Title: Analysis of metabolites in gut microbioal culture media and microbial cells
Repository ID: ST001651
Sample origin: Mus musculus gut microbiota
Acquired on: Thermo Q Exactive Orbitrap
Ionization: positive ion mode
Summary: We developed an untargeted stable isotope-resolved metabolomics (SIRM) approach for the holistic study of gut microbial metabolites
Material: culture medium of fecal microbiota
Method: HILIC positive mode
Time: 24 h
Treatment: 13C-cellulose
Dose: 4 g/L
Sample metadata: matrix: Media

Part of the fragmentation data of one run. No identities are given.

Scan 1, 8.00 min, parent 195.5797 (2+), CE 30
72.082 | 100% / 123.011 | 31% / 148.039 | 50% / 149.071 | 34% / 150.055 | 20%
172.577 | 35% / 194.045 | 54% / 194.056 | 83% / 197.092 | 28% / 197.128 | 63%

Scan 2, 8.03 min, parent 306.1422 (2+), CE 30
70.066 | 30% / 72.082 | 100% / 84.081 | 15% / 86.097 | 22% / 110.072 | 20%
116.071 | 21% / 146.027 | 27% / 156.077 | 35% / 160.043 | 22% / 162.022 | 16%

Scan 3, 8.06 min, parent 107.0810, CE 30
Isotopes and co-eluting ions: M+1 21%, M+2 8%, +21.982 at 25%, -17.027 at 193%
58.066 | 12% / 59.069 | 24% / 60.073 | 100% / 61.076 | 32%

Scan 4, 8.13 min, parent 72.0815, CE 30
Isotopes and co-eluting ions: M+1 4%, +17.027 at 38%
53.039 | 1% / 55.055 | 19% / 56.058 | 1% / 57.058 | 4% / 70.066 | 4%
72.081 | 100%

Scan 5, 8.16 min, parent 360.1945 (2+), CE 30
70.066 | 63% / 84.081 | 35% / 86.097 | 28% / 110.072 | 40% / 116.071 | 100%
129.102 | 30% / 166.061 | 35% / 251.150 | 12% / 297.108 | 17% / 315.118 | 41%

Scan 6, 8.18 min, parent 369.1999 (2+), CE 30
70.066 | 48% / 84.045 | 19% / 84.081 | 8% / 101.071 | 12% / 110.072 | 28%
116.071 | 100% / 129.102 | 14% / 156.077 | 9% / 288.666 | 10% / 302.663 | 9%

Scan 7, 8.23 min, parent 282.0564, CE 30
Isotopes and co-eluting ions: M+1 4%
104.044 | 10% / 132.011 | 11% / 133.015 | 51% / 133.022 | 10% / 146.027 | 12%
150.049 | 100% / 150.077 | 11% / 161.037 | 26% / 193.009 | 42% / 282.056 | 10%

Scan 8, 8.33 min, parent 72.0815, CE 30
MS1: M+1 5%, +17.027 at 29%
53.039 | 1% / 55.055 | 29% / 56.050 | 1% / 56.058 | 2% / 57.058 | 6%
70.066 | 4% / 72.081 | 100%

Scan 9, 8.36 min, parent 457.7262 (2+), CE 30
70.066 | 100% / 72.082 | 9% / 84.081 | 14% / 86.097 | 19% / 116.071 | 7%
129.102 | 20% / 199.108 | 7% / 217.118 | 43% / 230.113 | 8% / 245.038 | 10%

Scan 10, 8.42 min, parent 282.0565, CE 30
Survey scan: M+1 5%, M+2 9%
104.044 | 11% / 132.011 | 13% / 133.015 | 57% / 133.022 | 10% / 148.034 | 19%
150.049 | 100% / 161.037 | 29% / 162.045 | 9% / 193.009 | 46% / 282.057 | 9%

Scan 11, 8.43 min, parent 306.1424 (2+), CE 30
70.066 | 16% / 72.082 | 100% / 117.064 | 25% / 132.011 | 41% / 136.064 | 16%
146.027 | 26% / 147.076 | 16% / 156.077 | 29% / 288.141 | 31% / 304.150 | 16%

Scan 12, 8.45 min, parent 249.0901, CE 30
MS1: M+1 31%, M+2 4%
72.081 | 15% / 86.097 | 36% / 90.055 | 60% / 95.061 | 19% / 98.985 | 13%
158.027 | 15% / 160.043 | 100% / 184.043 | 33% / 230.048 | 31% / 249.090 | 56%

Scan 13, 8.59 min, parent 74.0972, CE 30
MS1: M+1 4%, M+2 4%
55.055 | 11% / 56.050 | 2% / 57.058 | 2% / 72.082 | 62% / 74.097 | 100%

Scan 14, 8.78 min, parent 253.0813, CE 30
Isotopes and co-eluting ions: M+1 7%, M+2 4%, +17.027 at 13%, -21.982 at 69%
85.029 | 17% / 122.027 | 6% / 123.055 | 41% / 131.034 | 6% / 146.027 | 9%
147.022 | 31% / 148.022 | 18% / 197.055 | 100% / 236.131 | 5% / 253.081 | 18%

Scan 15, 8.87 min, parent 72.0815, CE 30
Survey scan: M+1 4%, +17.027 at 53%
55.055 | 5% / 57.058 | 1% / 70.066 | 1% / 72.081 | 100%

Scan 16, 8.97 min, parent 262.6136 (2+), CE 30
72.081 | 21% / 84.045 | 34% / 100.076 | 13% / 130.050 | 29% / 132.011 | 36%
146.027 | 100% / 178.093 | 17% / 201.105 | 17% / 218.132 | 44% / 395.177 | 13%

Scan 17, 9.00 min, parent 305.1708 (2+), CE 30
70.066 | 52% / 84.081 | 38% / 110.071 | 23% / 116.071 | 80% / 129.102 | 37%
146.027 | 100% / 147.113 | 24% / 158.027 | 21% / 160.043 | 27% / 176.037 | 29%

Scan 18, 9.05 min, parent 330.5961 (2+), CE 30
70.066 | 38% / 84.045 | 43% / 84.081 | 27% / 100.076 | 21% / 116.071 | 23%
129.102 | 65% / 130.050 | 54% / 212.095 | 100% / 240.965 | 36% / 257.196 | 25%

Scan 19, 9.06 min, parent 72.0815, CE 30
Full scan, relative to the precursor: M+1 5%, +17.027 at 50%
55.055 | 9% / 56.058 | 1% / 57.058 | 2% / 70.066 | 1% / 72.081 | 100%

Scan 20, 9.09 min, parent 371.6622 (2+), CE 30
70.066 | 18% / 84.081 | 14% / 110.072 | 80% / 116.071 | 17% / 129.102 | 17%
156.077 | 100% / 167.081 | 27% / 209.092 | 38% / 373.184 | 45% / 373.221 | 12%

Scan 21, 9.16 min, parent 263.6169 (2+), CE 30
84.045 | 100% / 100.076 | 38% / 130.050 | 78% / 146.027 | 27% / 178.093 | 42%
201.096 | 24% / 215.998 | 23% / 216.990 | 35% / 262.003 | 30% / 395.178 | 34%

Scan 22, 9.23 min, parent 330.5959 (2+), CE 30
70.066 | 21% / 84.045 | 51% / 122.939 | 16% / 129.102 | 33% / 130.050 | 65%
168.944 | 21% / 212.095 | 100% / 240.965 | 45% / 257.197 | 33% / 357.195 | 32%

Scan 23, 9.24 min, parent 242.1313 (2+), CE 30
70.066 | 60% / 84.045 | 100% / 84.081 | 34% / 116.071 | 39% / 129.102 | 40%
169.061 | 34% / 178.097 | 32% / 240.134 | 34% / 240.149 | 42% / 244.129 | 32%

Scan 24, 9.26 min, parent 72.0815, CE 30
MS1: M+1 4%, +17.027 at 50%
55.055 | 9% / 56.058 | 1% / 57.058 | 2% / 70.066 | 1% / 72.081 | 100%

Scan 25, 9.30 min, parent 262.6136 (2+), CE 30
55.019 | 21% / 84.045 | 85% / 130.050 | 72% / 178.093 | 43% / 201.096 | 29%
214.994 | 82% / 217.010 | 20% / 260.999 | 100% / 265.067 | 26% / 395.178 | 36%

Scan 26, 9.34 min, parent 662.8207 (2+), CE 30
110.071 | 83% / 116.071 | 76% / 118.086 | 64% / 203.102 | 100% / 231.097 | 54%
235.119 | 42% / 386.239 | 55% / 388.246 | 68% / 452.194 | 53% / 453.198 | 91%

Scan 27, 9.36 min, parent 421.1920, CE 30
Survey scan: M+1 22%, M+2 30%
72.081 | 5% / 100.076 | 9% / 101.060 | 24% / 102.037 | 4% / 118.086 | 100%
119.090 | 5% / 133.061 | 22% / 146.027 | 19% / 148.042 | 7% / 245.095 | 6%

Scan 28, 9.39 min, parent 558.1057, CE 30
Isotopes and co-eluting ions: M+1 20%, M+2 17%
118.086 | 9% / 129.102 | 3% / 130.086 | 42% / 241.064 | 8% / 259.074 | 100%
260.078 | 10% / 356.181 | 6% / 388.153 | 38% / 389.156 | 9% / 421.133 | 4%

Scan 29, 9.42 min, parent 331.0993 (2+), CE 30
70.066 | 10% / 84.045 | 10% / 86.097 | 11% / 129.102 | 8% / 130.050 | 11%
168.944 | 13% / 212.095 | 100% / 213.098 | 15% / 214.091 | 11% / 240.965 | 10%

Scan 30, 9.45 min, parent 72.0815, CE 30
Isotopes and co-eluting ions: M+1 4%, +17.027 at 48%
55.055 | 8% / 57.058 | 2% / 70.066 | 1% / 72.081 | 100%

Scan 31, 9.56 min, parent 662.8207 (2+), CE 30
110.071 | 32% / 116.071 | 45% / 118.086 | 25% / 203.102 | 100% / 231.097 | 45%
235.119 | 22% / 245.077 | 33% / 245.113 | 28% / 253.129 | 26% / 494.271 | 21%

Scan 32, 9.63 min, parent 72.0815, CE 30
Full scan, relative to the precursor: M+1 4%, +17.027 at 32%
55.055 | 10% / 57.058 | 1% / 70.066 | 2% / 72.081 | 100%

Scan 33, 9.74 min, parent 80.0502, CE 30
53.003 | 42% / 53.040 | 2% / 53.998 | 2% / 54.011 | 2% / 54.035 | 2%
55.019 | 2% / 55.055 | 5% / 63.999 | 3% / 80.050 | 100%

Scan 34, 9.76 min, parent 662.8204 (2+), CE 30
110.072 | 19% / 116.071 | 32% / 118.086 | 26% / 203.103 | 63% / 225.160 | 20%
231.098 | 25% / 242.186 | 100% / 244.165 | 22% / 245.077 | 19% / 245.113 | 59%

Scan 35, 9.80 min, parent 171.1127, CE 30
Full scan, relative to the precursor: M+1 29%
70.066 | 3% / 72.082 | 6% / 89.071 | 4% / 125.107 | 17% / 126.066 | 3%
126.091 | 2% / 152.070 | 4% / 154.086 | 3% / 169.097 | 3% / 171.113 | 100%

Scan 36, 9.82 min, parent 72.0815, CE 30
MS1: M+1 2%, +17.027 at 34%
55.055 | 8% / 57.058 | 1% / 70.066 | 2% / 72.081 | 100%

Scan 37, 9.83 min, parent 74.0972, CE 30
55.055 | 10% / 72.082 | 100% / 74.097 | 56%

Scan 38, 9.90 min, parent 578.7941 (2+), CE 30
84.081 | 6% / 86.097 | 12% / 101.060 | 6% / 118.086 | 28% / 129.102 | 6%
217.118 | 100% / 218.122 | 10% / 337.150 | 11% / 354.177 | 6% / 469.204 | 8%

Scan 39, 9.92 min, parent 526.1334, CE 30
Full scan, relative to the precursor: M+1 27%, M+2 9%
112.076 | 12% / 130.086 | 100% / 259.074 | 9% / 269.992 | 9% / 284.160 | 18%
288.101 | 32% / 344.163 | 8% / 388.153 | 23% / 389.160 | 30% / 526.134 | 25%

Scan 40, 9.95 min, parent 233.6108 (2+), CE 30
72.081 | 100% / 74.061 | 54% / 84.045 | 66% / 84.081 | 67% / 100.076 | 23%
130.050 | 39% / 132.011 | 29% / 178.093 | 23% / 215.085 | 61% / 235.119 | 24%

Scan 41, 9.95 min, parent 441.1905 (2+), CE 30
70.066 | 17% / 84.081 | 11% / 86.097 | 100% / 118.086 | 19% / 129.102 | 13%
183.113 | 15% / 211.108 | 10% / 228.134 | 10% / 398.135 | 19% / 487.214 | 23%

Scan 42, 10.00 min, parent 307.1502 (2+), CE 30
70.066 | 15% / 72.081 | 100% / 84.081 | 32% / 110.072 | 14% / 129.102 | 33%
130.050 | 10% / 130.086 | 22% / 147.113 | 19% / 156.077 | 45% / 309.090 | 10%

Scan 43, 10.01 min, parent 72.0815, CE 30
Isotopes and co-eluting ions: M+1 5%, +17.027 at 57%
55.055 | 7% / 57.058 | 1% / 70.066 | 2% / 72.081 | 100%

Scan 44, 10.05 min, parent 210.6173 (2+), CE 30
58.066 | 26% / 72.082 | 27% / 90.092 | 100% / 119.061 | 24% / 123.011 | 46%
150.066 | 40% / 193.016 | 32%

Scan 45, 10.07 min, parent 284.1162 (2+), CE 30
70.066 | 38% / 72.081 | 83% / 84.045 | 94% / 84.081 | 63% / 100.076 | 29%
130.050 | 88% / 130.086 | 29% / 148.006 | 69% / 187.108 | 100% / 357.195 | 47%

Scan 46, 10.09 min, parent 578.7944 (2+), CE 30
84.081 | 7% / 86.097 | 12% / 118.086 | 6% / 129.102 | 6% / 217.118 | 100%
218.122 | 11% / 226.118 | 8% / 337.150 | 10% / 354.177 | 9% / 469.203 | 7%

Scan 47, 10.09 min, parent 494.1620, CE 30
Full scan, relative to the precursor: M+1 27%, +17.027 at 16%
70.066 | 5% / 84.081 | 6% / 112.076 | 10% / 129.102 | 4% / 130.086 | 100%
131.090 | 6% / 132.011 | 7% / 144.102 | 7% / 238.020 | 12% / 494.162 | 27%

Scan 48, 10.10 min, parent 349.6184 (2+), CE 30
70.066 | 45% / 72.081 | 56% / 84.081 | 82% / 116.071 | 36% / 118.086 | 49%
129.102 | 82% / 130.086 | 45% / 132.011 | 100% / 284.207 | 48% / 357.195 | 45%

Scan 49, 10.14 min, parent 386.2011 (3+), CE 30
84.081 | 41% / 86.097 | 16% / 89.108 | 12% / 118.086 | 21% / 129.102 | 62%
130.086 | 18% / 147.113 | 45% / 212.095 | 21% / 240.134 | 21% / 386.203 | 100%

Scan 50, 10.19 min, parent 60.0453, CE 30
57.988 | 1% / 58.066 | 14% / 60.045 | 100%

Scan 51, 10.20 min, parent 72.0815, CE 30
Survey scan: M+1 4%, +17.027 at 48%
55.055 | 7% / 57.058 | 1% / 70.066 | 1% / 72.081 | 100%

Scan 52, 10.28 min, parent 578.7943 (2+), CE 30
84.081 | 10% / 86.097 | 13% / 118.086 | 13% / 129.102 | 10% / 217.082 | 7%
217.118 | 100% / 218.122 | 12% / 226.118 | 10% / 337.151 | 8% / 354.176 | 10%

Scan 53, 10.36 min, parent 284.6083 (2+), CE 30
70.066 | 13% / 72.081 | 12% / 84.045 | 24% / 84.081 | 14% / 130.050 | 19%
134.027 | 17% / 146.027 | 11% / 185.092 | 15% / 257.004 | 100% / 258.008 | 12%

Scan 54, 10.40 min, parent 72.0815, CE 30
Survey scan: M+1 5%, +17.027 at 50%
55.055 | 6% / 57.058 | 1% / 70.066 | 1% / 72.081 | 100%

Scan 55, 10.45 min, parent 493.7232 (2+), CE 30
70.066 | 100% / 72.081 | 31% / 84.045 | 34% / 89.108 | 35% / 118.086 | 24%
129.066 | 22% / 129.102 | 37% / 130.086 | 20% / 132.011 | 22% / 229.154 | 87%

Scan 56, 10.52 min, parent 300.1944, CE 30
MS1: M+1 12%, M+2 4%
70.066 | 5% / 72.081 | 4% / 84.081 | 4% / 202.107 | 6% / 212.095 | 100%
213.098 | 8%

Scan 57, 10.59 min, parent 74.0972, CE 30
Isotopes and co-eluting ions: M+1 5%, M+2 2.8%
55.055 | 5% / 72.081 | 31% / 74.097 | 100%

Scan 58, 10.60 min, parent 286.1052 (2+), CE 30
70.066 | 38% / 84.045 | 31% / 114.037 | 31% / 130.050 | 38% / 144.102 | 52%
227.102 | 53% / 238.053 | 48% / 249.072 | 44% / 257.004 | 42% / 267.082 | 100%

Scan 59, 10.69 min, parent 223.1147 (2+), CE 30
58.066 | 33% / 72.081 | 48% / 73.029 | 40% / 84.045 | 70% / 88.040 | 93%
100.076 | 35% / 114.092 | 52% / 162.107 | 38% / 165.054 | 100% / 191.599 | 56%

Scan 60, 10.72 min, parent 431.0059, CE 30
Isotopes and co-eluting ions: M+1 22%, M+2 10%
100.022 | 8% / 105.001 | 3% / 130.050 | 4% / 146.027 | 100% / 147.030 | 5%
151.983 | 8% / 168.944 | 3% / 257.992 | 4%
